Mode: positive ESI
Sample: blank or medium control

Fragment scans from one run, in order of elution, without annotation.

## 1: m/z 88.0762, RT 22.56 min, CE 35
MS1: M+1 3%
dominant [> 60 %]:
88.0762
minor [5–25 %]:
70.0658
trace [≤ 5 %]:
58.0661

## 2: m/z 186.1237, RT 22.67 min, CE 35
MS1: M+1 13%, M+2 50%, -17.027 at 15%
dominant [> 60 %]:
186.1243
trace [≤ 5 %]:
67.0551, 67.9254, 81.0705, 123.1172, 151.0756, 160.9195

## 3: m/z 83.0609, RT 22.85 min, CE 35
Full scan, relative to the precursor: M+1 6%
dominant [> 60 %]:
83.0609
trace [≤ 5 %]:
54.1577, 78.1039

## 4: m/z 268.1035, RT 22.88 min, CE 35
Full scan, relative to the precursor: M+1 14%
dominant [> 60 %]:
136.0618
trace [≤ 5 %]:
98.9848, 133.0507, 268.1040

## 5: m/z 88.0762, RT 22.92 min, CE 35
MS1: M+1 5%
dominant [> 60 %]:
88.0762
minor [5–25 %]:
70.0658

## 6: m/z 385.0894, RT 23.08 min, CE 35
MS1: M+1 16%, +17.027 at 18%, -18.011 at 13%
dominant [> 60 %]:
368.0638
major [25–60 %]:
350.0552
minor [5–25 %]:
50.0171, 86.9699, 340.0680, 341.3856, 351.0378

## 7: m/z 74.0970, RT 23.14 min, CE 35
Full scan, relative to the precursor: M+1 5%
dominant [> 60 %]:
74.0971
trace [≤ 5 %]:
57.0707

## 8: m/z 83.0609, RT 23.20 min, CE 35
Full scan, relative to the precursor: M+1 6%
dominant [> 60 %]:
83.0610
trace [≤ 5 %]:
51.2386, 57.3227, 61.6310, 80.8457

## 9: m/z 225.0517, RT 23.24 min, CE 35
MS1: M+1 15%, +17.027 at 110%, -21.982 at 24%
dominant [> 60 %]:
98.9850, 183.0765
major [25–60 %]:
73.0653, 109.1016, 125.0714, 127.0163, 149.1325, 208.0250, 209.2615

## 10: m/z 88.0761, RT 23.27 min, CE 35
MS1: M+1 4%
dominant [> 60 %]:
88.0762
minor [5–25 %]:
70.0658

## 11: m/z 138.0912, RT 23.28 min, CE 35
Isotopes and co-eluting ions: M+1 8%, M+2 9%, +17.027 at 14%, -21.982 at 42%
dominant [> 60 %]:
138.0914
trace [≤ 5 %]:
68.0138, 97.0400, 100.1144, 110.0715, 111.0192, 111.0557, 120.0810, 121.0400

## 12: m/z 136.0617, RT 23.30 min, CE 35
dominant [> 60 %]:
136.0618
major [25–60 %]:
95.0608
minor [5–25 %]:
91.0548
trace [≤ 5 %]:
108.0811

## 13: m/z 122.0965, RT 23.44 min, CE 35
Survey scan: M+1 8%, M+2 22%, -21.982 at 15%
dominant [> 60 %]:
122.0967
trace [≤ 5 %]:
104.0710, 105.0702

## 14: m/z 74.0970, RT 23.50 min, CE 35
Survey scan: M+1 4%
dominant [> 60 %]:
74.0971
trace [≤ 5 %]:
57.0706

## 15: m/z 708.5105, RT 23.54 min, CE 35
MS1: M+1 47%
dominant [> 60 %]:
495.2661
major [25–60 %]:
439.2037, 551.3297
minor [5–25 %]:
55.0296, 383.1418
trace [≤ 5 %]:
495.1917, 495.3414, 496.2721, 552.3375, 607.3928

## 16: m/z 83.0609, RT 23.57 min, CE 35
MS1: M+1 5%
dominant [> 60 %]:
83.0610
trace [≤ 5 %]:
57.1384, 62.2597, 72.7599

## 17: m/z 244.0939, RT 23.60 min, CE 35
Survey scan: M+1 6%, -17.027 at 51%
dominant [> 60 %]:
169.0866, 210.0423
major [25–60 %]:
95.0862, 109.1202, 121.1019, 142.9056, 167.1068, 205.0526, 209.1542, 226.1817

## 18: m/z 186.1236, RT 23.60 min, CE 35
dominant [> 60 %]:
186.1250
trace [≤ 5 %]:
57.0758, 67.0551, 75.8990, 81.0706, 123.1172, 170.0757

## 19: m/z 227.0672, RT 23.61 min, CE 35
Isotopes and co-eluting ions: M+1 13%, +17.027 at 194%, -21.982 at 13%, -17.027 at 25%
dominant [> 60 %]:
95.0861, 121.1016, 186.2217, 210.1859
major [25–60 %]:
57.0706, 69.0706, 72.1048, 100.1131, 109.1020, 209.1296

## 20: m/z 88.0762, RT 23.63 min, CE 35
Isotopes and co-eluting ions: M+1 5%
dominant [> 60 %]:
88.0762
minor [5–25 %]:
70.0658

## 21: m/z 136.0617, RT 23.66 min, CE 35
dominant [> 60 %]:
136.0621
major [25–60 %]:
95.0608
minor [5–25 %]:
91.0547

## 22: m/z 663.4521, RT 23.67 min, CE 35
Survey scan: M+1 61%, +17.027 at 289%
dominant [> 60 %]:
439.2038, 495.2657
minor [5–25 %]:
57.0707, 327.0780, 383.1409, 551.3271
trace [≤ 5 %]:
55.0295, 152.1387, 307.1119, 496.2706

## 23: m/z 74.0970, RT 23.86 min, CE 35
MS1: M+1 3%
dominant [> 60 %]:
74.0971
trace [≤ 5 %]:
57.0706

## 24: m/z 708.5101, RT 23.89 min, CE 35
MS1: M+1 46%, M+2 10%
dominant [> 60 %]:
495.2660
major [25–60 %]:
439.2039, 551.3293
minor [5–25 %]:
383.1409, 607.3923
trace [≤ 5 %]:
55.0296, 309.8146, 323.8679, 327.0738, 496.2697

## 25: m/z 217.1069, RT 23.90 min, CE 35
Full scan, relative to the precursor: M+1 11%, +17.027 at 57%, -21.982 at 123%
dominant [> 60 %]:
155.0703, 173.0809
major [25–60 %]:
111.0442, 129.0546, 217.1064
minor [5–25 %]:
83.0498, 89.0604, 101.0604, 152.9647
trace [≤ 5 %]:
89.0238

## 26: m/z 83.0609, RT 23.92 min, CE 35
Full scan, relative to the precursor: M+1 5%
dominant [> 60 %]:
83.0609
trace [≤ 5 %]:
53.7041

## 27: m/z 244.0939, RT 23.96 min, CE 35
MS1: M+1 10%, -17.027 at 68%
dominant [> 60 %]:
169.0861, 210.0415
major [25–60 %]:
81.0701, 88.8820, 95.0860, 121.1017, 200.8347, 209.1526, 216.1387

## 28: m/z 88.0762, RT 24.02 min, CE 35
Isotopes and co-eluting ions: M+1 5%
dominant [> 60 %]:
88.0762
minor [5–25 %]:
70.0658
trace [≤ 5 %]:
58.0658

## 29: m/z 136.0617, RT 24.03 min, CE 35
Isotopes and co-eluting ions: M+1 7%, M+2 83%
dominant [> 60 %]:
136.0621
major [25–60 %]:
95.0609

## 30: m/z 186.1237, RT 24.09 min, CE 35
dominant [> 60 %]:
186.1243
trace [≤ 5 %]:
80.9368, 81.0709, 106.0972, 123.1173, 144.9826

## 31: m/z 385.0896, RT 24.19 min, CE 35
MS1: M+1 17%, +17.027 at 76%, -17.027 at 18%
dominant [> 60 %]:
350.0535, 351.0377, 368.0659
major [25–60 %]:
55.0311, 112.0644, 194.1386, 245.8109, 304.1702

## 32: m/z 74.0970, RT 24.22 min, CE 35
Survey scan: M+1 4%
dominant [> 60 %]:
74.0971
trace [≤ 5 %]:
56.0502

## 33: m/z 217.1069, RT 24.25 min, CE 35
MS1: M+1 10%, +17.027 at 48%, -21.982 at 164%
dominant [> 60 %]:
155.0703, 173.0809, 217.1063
major [25–60 %]:
111.0444, 129.0548
minor [5–25 %]:
83.0497, 89.0605, 101.0602, 134.9543, 152.9645

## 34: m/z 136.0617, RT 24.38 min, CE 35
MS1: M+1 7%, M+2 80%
dominant [> 60 %]:
136.0619
major [25–60 %]:
95.0609
trace [≤ 5 %]:
55.9447, 91.0547, 99.0155

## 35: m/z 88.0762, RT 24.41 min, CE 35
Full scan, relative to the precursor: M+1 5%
dominant [> 60 %]:
88.0762
minor [5–25 %]:
70.0658

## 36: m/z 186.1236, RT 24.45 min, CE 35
dominant [> 60 %]:
186.1243
trace [≤ 5 %]:
67.0378, 81.0706, 82.0658, 87.1009, 123.1171, 151.0758, 163.0760

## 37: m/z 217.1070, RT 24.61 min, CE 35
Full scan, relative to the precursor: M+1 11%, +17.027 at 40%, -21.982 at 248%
dominant [> 60 %]:
155.0704, 173.0808, 217.1058
major [25–60 %]:
101.0603, 111.0443, 129.0549, 152.9650
minor [5–25 %]:
83.0498, 89.0604, 175.9806

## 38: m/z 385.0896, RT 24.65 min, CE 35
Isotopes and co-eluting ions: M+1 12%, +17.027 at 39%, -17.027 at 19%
dominant [> 60 %]:
340.0688, 350.0530
major [25–60 %]:
63.0815, 87.9482, 112.0534, 193.1346, 303.0059, 368.0643

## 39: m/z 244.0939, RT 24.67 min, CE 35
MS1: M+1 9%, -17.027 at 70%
dominant [> 60 %]:
210.0415
major [25–60 %]:
107.0869, 121.1017, 123.0809, 163.1488, 169.0867

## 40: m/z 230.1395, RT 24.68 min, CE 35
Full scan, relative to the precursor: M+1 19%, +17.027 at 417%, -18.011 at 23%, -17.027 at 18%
dominant [> 60 %]:
230.1400
minor [5–25 %]:
124.0874, 148.0873, 155.0707, 195.1389
trace [≤ 5 %]:
58.0659, 68.9645, 107.8587, 130.1237

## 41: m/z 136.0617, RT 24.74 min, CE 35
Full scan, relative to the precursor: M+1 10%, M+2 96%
dominant [> 60 %]:
136.0619
major [25–60 %]:
95.0609
trace [≤ 5 %]:
51.9373, 91.0548

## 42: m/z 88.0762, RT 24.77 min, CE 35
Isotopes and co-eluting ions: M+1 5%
dominant [> 60 %]:
88.0762
minor [5–25 %]:
70.0658

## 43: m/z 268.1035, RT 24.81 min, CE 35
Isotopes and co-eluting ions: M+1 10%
dominant [> 60 %]:
136.0619
trace [≤ 5 %]:
55.8938, 104.1143, 185.8113, 268.1039

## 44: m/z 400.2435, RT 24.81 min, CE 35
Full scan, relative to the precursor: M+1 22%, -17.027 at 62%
dominant [> 60 %]:
193.1338
minor [5–25 %]:
53.0044, 59.8964, 107.9766, 145.0866, 170.1509, 203.8928, 239.1390, 365.2068
trace [≤ 5 %]:
57.0632

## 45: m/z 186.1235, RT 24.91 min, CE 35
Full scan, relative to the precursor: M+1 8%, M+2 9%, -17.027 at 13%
dominant [> 60 %]:
186.1249
trace [≤ 5 %]:
75.0787, 81.0707, 121.9668, 123.1179, 140.1192

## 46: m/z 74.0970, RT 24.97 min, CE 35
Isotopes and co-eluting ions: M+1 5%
dominant [> 60 %]:
74.0971
trace [≤ 5 %]:
58.0658

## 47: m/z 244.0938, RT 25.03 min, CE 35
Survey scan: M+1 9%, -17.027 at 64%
dominant [> 60 %]:
210.0411
major [25–60 %]:
51.0239, 126.9514, 177.8686

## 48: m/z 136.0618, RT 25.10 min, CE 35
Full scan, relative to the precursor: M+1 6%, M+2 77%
dominant [> 60 %]:
136.0619
major [25–60 %]:
95.0609
trace [≤ 5 %]:
59.9497, 91.0546

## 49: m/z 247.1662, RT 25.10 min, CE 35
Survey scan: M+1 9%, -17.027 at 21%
dominant [> 60 %]:
124.0871
trace [≤ 5 %]:
148.0871, 165.1139, 189.1137, 206.1396

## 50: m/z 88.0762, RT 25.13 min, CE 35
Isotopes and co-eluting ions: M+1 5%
dominant [> 60 %]:
88.0762
minor [5–25 %]:
70.0658

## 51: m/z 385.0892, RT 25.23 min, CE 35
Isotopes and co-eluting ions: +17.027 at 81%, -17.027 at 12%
dominant [> 60 %]:
368.0644
major [25–60 %]:
79.0454, 81.8720, 233.1278, 340.0657, 361.0885

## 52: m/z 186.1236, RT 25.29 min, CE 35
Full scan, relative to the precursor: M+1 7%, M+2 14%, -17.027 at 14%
dominant [> 60 %]:
186.1245
trace [≤ 5 %]:
67.0549, 81.0702, 91.1117, 123.1170, 140.1185, 144.9815

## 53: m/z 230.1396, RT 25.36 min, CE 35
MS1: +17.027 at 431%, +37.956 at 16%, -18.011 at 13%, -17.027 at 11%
dominant [> 60 %]:
230.1402
minor [5–25 %]:
124.0878, 130.1231, 148.0869
trace [≤ 5 %]:
58.0658, 62.0609, 155.0704

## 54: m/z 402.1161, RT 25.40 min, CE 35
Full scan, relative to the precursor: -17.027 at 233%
dominant [> 60 %]:
368.0645
major [25–60 %]:
86.1050, 100.9905, 193.1347, 194.1378, 200.1809, 230.8499, 283.2657
minor [5–25 %]:
72.0896, 149.0843

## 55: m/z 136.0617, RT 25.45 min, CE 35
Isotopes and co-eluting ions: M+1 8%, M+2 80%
dominant [> 60 %]:
136.0618
major [25–60 %]:
95.0609
trace [≤ 5 %]:
91.0547, 109.0108, 112.0320

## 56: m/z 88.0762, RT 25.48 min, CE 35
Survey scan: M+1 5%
dominant [> 60 %]:
88.0762
minor [5–25 %]:
70.0658

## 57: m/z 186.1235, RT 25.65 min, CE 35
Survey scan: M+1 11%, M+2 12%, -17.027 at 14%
dominant [> 60 %]:
186.1244
trace [≤ 5 %]:
81.0704, 121.9669, 151.0757

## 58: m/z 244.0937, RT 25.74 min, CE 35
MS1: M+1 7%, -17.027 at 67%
dominant [> 60 %]:
169.0860, 210.0414
major [25–60 %]:
54.0156, 69.0844, 83.9296, 176.2094, 216.1380, 226.1796

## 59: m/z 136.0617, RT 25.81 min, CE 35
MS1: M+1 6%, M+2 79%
dominant [> 60 %]:
136.0618
major [25–60 %]:
95.0608
trace [≤ 5 %]:
54.0281, 58.9682, 79.9264, 90.0639, 91.0549, 117.1192, 119.0351, 119.1065

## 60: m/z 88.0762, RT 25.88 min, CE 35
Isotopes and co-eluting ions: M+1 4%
dominant [> 60 %]:
88.0762
minor [5–25 %]:
70.0658

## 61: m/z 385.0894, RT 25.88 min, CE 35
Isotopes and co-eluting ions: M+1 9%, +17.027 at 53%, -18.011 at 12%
dominant [> 60 %]:
61.0705, 80.9872, 238.0843, 306.2379, 340.0701, 351.0415, 368.0680

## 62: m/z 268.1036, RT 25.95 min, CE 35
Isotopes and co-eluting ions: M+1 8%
dominant [> 60 %]:
136.0618
trace [≤ 5 %]:
51.5907, 68.6067, 77.2623, 91.1816, 97.5925, 222.1501

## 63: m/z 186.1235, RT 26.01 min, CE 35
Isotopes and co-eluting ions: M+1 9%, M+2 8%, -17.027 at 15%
dominant [> 60 %]:
186.1242
trace [≤ 5 %]:
81.0707, 120.9505, 121.9667, 123.1170, 140.1186, 144.9828, 151.0756, 168.1018, 170.1182

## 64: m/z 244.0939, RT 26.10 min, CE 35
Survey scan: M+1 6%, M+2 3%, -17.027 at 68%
dominant [> 60 %]:
210.0412, 226.1810
major [25–60 %]:
83.0863, 111.0806, 121.1005, 162.1465, 169.0870

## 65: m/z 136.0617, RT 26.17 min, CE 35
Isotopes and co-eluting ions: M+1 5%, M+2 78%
dominant [> 60 %]:
136.0618
major [25–60 %]:
95.0608
trace [≤ 5 %]:
132.0441

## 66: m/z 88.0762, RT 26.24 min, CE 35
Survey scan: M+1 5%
dominant [> 60 %]:
88.0762
minor [5–25 %]:
70.0658

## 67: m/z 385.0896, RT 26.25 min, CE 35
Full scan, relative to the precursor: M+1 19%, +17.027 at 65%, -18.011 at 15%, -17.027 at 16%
dominant [> 60 %]:
350.0578, 351.0382, 368.0647
major [25–60 %]:
110.0262, 114.9495, 180.1165

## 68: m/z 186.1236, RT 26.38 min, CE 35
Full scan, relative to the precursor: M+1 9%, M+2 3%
dominant [> 60 %]:
186.1242
trace [≤ 5 %]:
81.0703, 121.9665, 123.0806, 123.1172, 126.1276, 133.1009, 140.1183, 144.9829, 151.0766

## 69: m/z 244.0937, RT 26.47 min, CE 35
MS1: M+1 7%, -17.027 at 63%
dominant [> 60 %]:
210.0411, 226.1800
major [25–60 %]:
53.0026, 95.0856, 106.8695

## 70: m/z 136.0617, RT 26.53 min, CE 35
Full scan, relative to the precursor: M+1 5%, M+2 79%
dominant [> 60 %]:
136.0618
major [25–60 %]:
95.0608
trace [≤ 5 %]:
68.0501, 73.0746, 91.0544

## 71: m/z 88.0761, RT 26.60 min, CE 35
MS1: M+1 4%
dominant [> 60 %]:
88.0762
minor [5–25 %]:
70.0658

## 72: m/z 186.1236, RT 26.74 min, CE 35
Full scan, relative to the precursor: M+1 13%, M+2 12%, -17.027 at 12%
dominant [> 60 %]:
186.1242
trace [≤ 5 %]:
81.0705, 101.8992, 121.9664, 124.0872, 140.1183, 144.9828, 178.0008

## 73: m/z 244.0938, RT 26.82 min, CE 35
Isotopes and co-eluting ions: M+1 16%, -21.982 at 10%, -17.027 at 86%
dominant [> 60 %]:
163.1482, 210.0411, 226.1818
major [25–60 %]:
50.0731, 57.9124, 70.0812, 169.9069

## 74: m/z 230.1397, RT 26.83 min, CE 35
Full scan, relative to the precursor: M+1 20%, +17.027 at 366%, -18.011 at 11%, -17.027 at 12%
dominant [> 60 %]:
230.1405
minor [5–25 %]:
124.0876, 148.0871
trace [≤ 5 %]:
76.8990, 99.0920, 158.9227

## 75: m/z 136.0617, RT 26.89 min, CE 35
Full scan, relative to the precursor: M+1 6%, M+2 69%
dominant [> 60 %]:
136.0618
major [25–60 %]:
95.0608
trace [≤ 5 %]:
60.0031, 91.0547, 117.1133, 117.1516

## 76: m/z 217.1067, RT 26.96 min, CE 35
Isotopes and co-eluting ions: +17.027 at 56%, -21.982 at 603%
dominant [> 60 %]:
155.0703, 173.0809, 217.1057
major [25–60 %]:
111.0448, 129.0550
minor [5–25 %]:
89.0606, 97.0655, 101.0602, 152.9650, 205.1914

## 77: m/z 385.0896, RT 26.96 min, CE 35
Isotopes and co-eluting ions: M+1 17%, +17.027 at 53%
dominant [> 60 %]:
105.9033, 193.1338, 301.8810, 368.0656
major [25–60 %]:
134.1524, 273.2191

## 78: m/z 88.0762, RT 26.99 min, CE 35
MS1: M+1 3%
dominant [> 60 %]:
88.0762
minor [5–25 %]:
70.0658

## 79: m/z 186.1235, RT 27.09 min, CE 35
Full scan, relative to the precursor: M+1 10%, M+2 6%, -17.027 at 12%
dominant [> 60 %]:
186.1241
trace [≤ 5 %]:
67.0550, 81.0707, 121.9669, 123.1171, 126.1279, 140.1183, 166.0165, 168.1012

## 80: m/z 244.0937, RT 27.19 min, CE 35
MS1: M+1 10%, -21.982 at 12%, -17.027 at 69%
dominant [> 60 %]:
210.0414
major [25–60 %]:
50.9813, 107.0856, 163.1487, 169.0871, 226.1804, 240.2265

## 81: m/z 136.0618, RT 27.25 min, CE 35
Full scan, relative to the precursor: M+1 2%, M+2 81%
dominant [> 60 %]:
136.0619
major [25–60 %]:
95.0609
trace [≤ 5 %]:
50.0285, 68.0501, 75.9790, 91.0545, 119.0352

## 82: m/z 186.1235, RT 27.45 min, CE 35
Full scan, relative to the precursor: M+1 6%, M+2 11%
dominant [> 60 %]:
186.1241
trace [≤ 5 %]:
57.0754, 81.0706, 82.9355, 90.1164, 121.9664, 123.1170, 140.1177, 144.9824, 182.7808

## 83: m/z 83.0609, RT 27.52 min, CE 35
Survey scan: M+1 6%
dominant [> 60 %]:
83.0611

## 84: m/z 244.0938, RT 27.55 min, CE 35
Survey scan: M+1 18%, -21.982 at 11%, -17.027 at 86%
dominant [> 60 %]:
69.0707, 131.0849, 210.0421
major [25–60 %]:
57.9095, 107.9182, 118.1452, 126.1386, 180.1759

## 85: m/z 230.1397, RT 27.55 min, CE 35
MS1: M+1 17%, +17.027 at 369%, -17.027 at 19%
dominant [> 60 %]:
230.1402
minor [5–25 %]:
124.0869, 148.0871
trace [≤ 5 %]:
160.9570, 195.1382

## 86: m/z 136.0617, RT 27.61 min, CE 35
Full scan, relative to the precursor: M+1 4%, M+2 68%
dominant [> 60 %]:
136.0618
major [25–60 %]:
95.0608
trace [≤ 5 %]:
118.8732

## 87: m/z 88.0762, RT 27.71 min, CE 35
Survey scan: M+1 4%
dominant [> 60 %]:
88.0762
minor [5–25 %]:
70.0658

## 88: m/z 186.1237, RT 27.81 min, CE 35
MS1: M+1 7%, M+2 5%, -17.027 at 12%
dominant [> 60 %]:
186.1241
trace [≤ 5 %]:
60.9742, 81.0704, 117.0232, 121.9667, 123.1170, 140.1184, 144.9832, 151.0749, 177.0338

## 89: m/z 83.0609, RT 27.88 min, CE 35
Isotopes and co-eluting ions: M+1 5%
dominant [> 60 %]:
83.0609
minor [5–25 %]:
66.9310

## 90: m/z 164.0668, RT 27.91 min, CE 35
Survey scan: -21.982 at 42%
dominant [> 60 %]:
124.0871
minor [5–25 %]:
125.0710, 148.0757
trace [≤ 5 %]:
102.0220, 110.0083, 118.0875, 120.0811, 125.0351, 149.0711, 149.0906

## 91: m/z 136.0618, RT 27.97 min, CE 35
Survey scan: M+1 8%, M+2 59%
dominant [> 60 %]:
136.0619
major [25–60 %]:
95.0609
trace [≤ 5 %]:
53.9981, 65.8975, 73.8967, 91.0547

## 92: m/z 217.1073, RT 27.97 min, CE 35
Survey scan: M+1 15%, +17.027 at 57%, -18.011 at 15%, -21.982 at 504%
dominant [> 60 %]:
155.0702, 173.0804, 217.1060
major [25–60 %]:
111.0444
minor [5–25 %]:
79.0790, 83.0498, 97.0653, 101.0605, 129.0552, 152.9642
